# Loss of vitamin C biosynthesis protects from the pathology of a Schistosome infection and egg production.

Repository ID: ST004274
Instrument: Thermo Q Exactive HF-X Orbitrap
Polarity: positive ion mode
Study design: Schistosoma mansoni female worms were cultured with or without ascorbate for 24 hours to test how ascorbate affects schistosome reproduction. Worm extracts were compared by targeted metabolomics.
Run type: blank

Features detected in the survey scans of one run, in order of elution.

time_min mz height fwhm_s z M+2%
3.76 84.057 3.7e4 29 - -
3.78 137.070 3.4e4 7 - -
3.80 97.076 2.6e5 8 - -
3.80 591.427 3.6e4 10 - -
3.84 243.134 5.4e4 9 - -
3.86 101.071 5.5e5 8 - -
3.86 431.084 4.9e4 105 - -
3.89 239.175 5.5e5 7 1 -
3.89 100.112 5.3e5 6 - -
3.89 165.113 2.1e5 12 - -
3.89 225.415 9.5e4 19 - -
3.89 194.138 6.7e4 8 - -
3.91 170.128 4.8e5 8 - -
3.91 194.119 3.2e5 8 - -
3.91 203.138 1.3e5 12 - -
3.91 114.073 1.2e5 23 - -
3.93 190.049 3.9e4 22 - -
3.95 298.309 2.0e5 19 - -
3.95 172.094 1.4e5 6 - -
3.95 244.201 1.2e5 7 - -
3.95 256.299 1.1e5 29 - -
3.95 246.169 1.0e5 10 - -
3.95 118.125 9.4e4 14 - -
3.95 241.203 8.5e4 12 - -
3.95 242.284 7.6e4 12 - -
3.95 193.122 6.6e4 6 - -
3.95 318.278 5.5e4 13 - -
3.95 105.074 5.1e4 28 - -
3.95 168.113 5.0e4 15 - -
3.95 190.107 4.1e4 20 - -
3.95 503.375 3.5e4 14 - -
3.97 651.795 1.5e5 16 - -
3.97 102.034 4.2e4 19 - -
3.97 297.081 3.7e4 70 - -
3.99 200.139 7.0e4 41 - -
3.99 83.074 4.6e4 29 - -
3.99 186.185 4.3e4 13 - -
4.03 215.102 6.1e4 33 - -
4.03 402.356 6.0e4 13 - -
4.03 292.035 5.8e4 6 - -
